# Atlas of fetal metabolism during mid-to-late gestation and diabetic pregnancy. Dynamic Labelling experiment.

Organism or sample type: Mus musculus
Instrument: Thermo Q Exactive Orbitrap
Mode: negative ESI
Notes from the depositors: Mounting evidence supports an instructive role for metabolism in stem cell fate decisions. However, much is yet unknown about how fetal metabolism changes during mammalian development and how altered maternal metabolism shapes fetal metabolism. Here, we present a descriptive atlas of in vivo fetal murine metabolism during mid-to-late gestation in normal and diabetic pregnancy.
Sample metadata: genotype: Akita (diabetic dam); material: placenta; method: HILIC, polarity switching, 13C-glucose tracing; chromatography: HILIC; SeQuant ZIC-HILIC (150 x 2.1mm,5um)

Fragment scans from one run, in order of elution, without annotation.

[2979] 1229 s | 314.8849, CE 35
**over 15%** 296.8740,314.8844
**up to 15%** 274.8938

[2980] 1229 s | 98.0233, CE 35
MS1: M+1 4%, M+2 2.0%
**over 15%** 98.0233
**up to 15%** 62.9111,66.0081,68.0237,68.9942,70.0284,78.9578

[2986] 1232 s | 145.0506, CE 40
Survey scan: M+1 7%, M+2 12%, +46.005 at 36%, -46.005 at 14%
**over 15%** 65.0131,65.9971,67.0287,68.0126,82.0394,85.0281,87.0073,91.0287,105.0443,106.0396,107.0237,120.0187,120.0556,121.0395

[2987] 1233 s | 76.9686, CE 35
**over 15%** 76.9686
**up to 15%** 58.9705,59.9659,59.9839

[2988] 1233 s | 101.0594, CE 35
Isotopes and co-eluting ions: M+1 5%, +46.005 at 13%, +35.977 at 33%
**over 15%** 50.0345,59.0123,98.0744

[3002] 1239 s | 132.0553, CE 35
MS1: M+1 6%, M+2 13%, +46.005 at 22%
**over 15%** 65.0129,65.9969,67.0286,80.9635,82.0395,91.0286,92.0127,92.0239,92.0318,105.0444,106.0284,106.0396,107.0236,115.9191

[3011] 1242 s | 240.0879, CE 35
**over 15%** 68.0834,77.8921,118.9515,197.1532

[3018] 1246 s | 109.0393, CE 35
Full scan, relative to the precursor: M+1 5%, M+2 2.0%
**over 15%** 68.0127
**up to 15%** 65.9969,67.0176,67.0287,70.0283,83.0235,83.0487

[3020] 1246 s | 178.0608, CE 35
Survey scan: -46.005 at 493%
**over 15%** 56.9941,82.0394,109.0390,137.0345,141.8308,152.0447

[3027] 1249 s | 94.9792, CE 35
**over 15%** 76.9685,94.9792
**up to 15%** 58.9705

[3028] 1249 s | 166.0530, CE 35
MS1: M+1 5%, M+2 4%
**over 15%** 79.9558,166.0528
**up to 15%** 68.9942,80.9636

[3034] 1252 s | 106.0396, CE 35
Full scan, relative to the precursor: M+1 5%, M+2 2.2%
**over 15%** 65.0130,106.0396
**up to 15%** 64.0178,65.9972,79.0285

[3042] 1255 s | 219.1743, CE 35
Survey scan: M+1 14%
**over 15%** 219.1743
**up to 15%** 50.9082,185.9753

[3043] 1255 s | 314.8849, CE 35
**over 15%** 296.8740,314.8845
**up to 15%** 271.0502,274.8928,296.8401

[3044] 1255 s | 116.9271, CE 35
**over 15%** 73.0280,90.0082,99.9243,116.9270
**up to 15%** 59.0540,60.9916,65.0128,72.9683,94.9915,99.0072

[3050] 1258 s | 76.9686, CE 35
**over 15%** 76.9686
**up to 15%** 58.9705,59.9659,59.9839

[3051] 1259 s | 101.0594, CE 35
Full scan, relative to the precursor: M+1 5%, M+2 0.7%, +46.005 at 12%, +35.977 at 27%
**over 15%** 101.0593
**up to 15%** 56.9944,60.9916,73.0394,80.0103,83.0234,86.8783

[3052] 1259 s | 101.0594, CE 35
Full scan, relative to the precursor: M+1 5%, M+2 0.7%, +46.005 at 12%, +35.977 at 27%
**over 15%** 59.0122,60.6921,64.8057,70.1763

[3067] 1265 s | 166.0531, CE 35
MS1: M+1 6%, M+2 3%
**over 15%** 81.9517,85.0391
**up to 15%** 71.9685,81.9597,110.0229,125.0957,141.0289,142.0395,150.9698,157.0204

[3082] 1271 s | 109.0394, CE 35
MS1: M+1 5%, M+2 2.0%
**over 15%** 68.0127
**up to 15%** 65.9969,67.0174,67.0286,83.0235,83.0484,84.0443,103.9074

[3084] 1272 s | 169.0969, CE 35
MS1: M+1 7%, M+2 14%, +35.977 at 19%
**over 15%** 169.0970
**up to 15%** 68.0125,71.0124,74.0234,125.0956,142.0394,150.9693

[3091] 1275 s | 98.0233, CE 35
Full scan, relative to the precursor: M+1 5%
**over 15%** 98.0233
**up to 15%** 68.9941,70.0284,80.0128,80.0239

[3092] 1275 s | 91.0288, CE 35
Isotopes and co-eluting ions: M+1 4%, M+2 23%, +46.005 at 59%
**over 15%** 74.9893,91.0286
**up to 15%** 50.0022,64.0177,65.0131,75.9607

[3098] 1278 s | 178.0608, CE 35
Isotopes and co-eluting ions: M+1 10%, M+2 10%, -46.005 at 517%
**over 15%** 82.0395,83.0234,95.0234,96.0759,97.0388,106.0392,109.0394,136.0498,137.0344,152.0454

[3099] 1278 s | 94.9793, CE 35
**over 15%** 76.9686,94.9793
**up to 15%** 58.9705

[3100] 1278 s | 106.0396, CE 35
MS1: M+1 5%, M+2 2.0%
**over 15%** 65.0131,106.0396
**up to 15%** 64.0178,65.9970,79.0287

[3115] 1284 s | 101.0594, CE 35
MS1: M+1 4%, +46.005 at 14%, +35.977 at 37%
**over 15%** 52.2893,59.0124,60.9541,83.8630

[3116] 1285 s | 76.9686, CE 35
**over 15%** 76.9686
**up to 15%** 58.9705,59.9658,59.9839

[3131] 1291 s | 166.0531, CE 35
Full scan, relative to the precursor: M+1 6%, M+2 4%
**over 15%** 79.9558,166.0529
**up to 15%** 68.9942,80.9637

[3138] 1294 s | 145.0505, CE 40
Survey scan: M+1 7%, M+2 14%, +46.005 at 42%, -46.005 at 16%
**over 15%** 65.0131,65.9970,67.0285,79.0288,82.0394,85.0280,87.0074,105.0442,106.0395,107.0236,119.0231,120.0188,120.0553,121.0393
